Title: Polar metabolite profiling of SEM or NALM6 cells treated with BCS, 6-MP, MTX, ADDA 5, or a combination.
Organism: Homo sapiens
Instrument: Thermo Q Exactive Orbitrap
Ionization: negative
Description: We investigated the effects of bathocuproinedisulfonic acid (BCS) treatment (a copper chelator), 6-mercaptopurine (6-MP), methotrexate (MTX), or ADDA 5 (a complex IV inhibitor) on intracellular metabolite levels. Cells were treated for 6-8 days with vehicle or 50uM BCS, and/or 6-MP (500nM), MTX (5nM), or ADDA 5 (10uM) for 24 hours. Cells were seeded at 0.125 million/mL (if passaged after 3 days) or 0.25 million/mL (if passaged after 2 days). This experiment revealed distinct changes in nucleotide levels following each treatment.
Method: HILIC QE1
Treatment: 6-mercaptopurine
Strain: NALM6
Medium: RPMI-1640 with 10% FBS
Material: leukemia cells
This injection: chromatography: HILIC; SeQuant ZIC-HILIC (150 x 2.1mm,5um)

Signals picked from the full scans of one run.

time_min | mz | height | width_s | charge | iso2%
15.19 | 127.004 | 1.7e6 | 41 | - | -
15.19 | 106.996 | 1.3e6 | 54 | - | -
15.19 | 168.984 | 8.6e5 | 23 | - | -
15.19 | 251.016 | 8.2e5 | 7 | - | -
15.19 | 335.008 | 7.7e5 | 8 | 1 | -
15.19 | 291.009 | 7.6e5 | 7 | 1 | -
15.19 | 212.974 | 6.3e5 | 10 | - | -
15.19 | 134.895 | 5.8e5 | 10 | - | -
15.19 | 382.965 | 5.0e5 | 8 | 1 | -
15.19 | 166.999 | 4.9e5 | 13 | - | -
15.19 | 432.942 | 4.9e5 | 12 | 1 | -
15.19 | 244.008 | 4.7e5 | 5 | - | -
15.19 | 311.881 | 4.3e5 | 3 | - | -
15.19 | 167.994 | 4.2e5 | 23 | 1 | -
15.19 | 510.886 | 3.9e5 | 8 | 1 | -
15.19 | 183.971 | 3.7e5 | 13 | - | -
15.19 | 248.974 | 3.6e5 | 3 | - | -
15.22 | 80.965 | 1.3e6 | 10 | - | -
15.22 | 76.970 | 6.0e5 | 28 | - | -
15.22 | 161.009 | 4.7e5 | 28 | - | -
15.22 | 167.976 | 3.9e5 | 15 | - | -
15.24 | 410.938 | 4.0e5 | 8 | - | -
15.27 | 103.004 | 7.2e5 | 10 | - | -
15.49 | 88.988 | 1.9e6 | 10 | - | -
15.49 | 88.004 | 1.0e6 | 28 | - | -
15.60 | 136.041 | 8.2e5 | 103 | - | -
15.79 | 389.978 | 4.5e5 | 26 | - | -
15.84 | 389.476 | 1.4e6 | 25 | - | -
15.90 | 363.978 | 4.2e6 | 21 | 1 | -
15.93 | 105.019 | 2.1e6 | 5 | - | -
15.93 | 779.959 | 7.7e5 | 28 | 1 | 23
15.95 | 88.004 | 8.2e5 | 16 | - | -
16.20 | 105.019 | 2.3e6 | 18 | - | -
16.20 | 88.004 | 9.2e5 | 13 | - | -
16.34 | 105.019 | 2.0e6 | 7 | - | -
16.39 | 106.996 | 9.2e5 | 49 | - | -
16.44 | 116.929 | 1.2e6 | 69 | - | -
16.55 | 106.996 | 9.5e5 | 16 | 1 | -
16.57 | 425.972 | 7.8e5 | 21 | - | -
16.64 | 401.960 | 7.5e5 | 18 | 1 | -
16.88 | 105.019 | 2.2e6 | 11 | - | -
16.88 | 106.996 | 9.1e5 | 18 | - | -
17.10 | 105.019 | 2.1e6 | 16 | - | -
17.13 | 106.996 | 9.8e5 | 11 | - | -
17.21 | 138.020 | 1.5e6 | 26 | - | -
17.24 | 88.004 | 8.7e5 | 66 | - | -
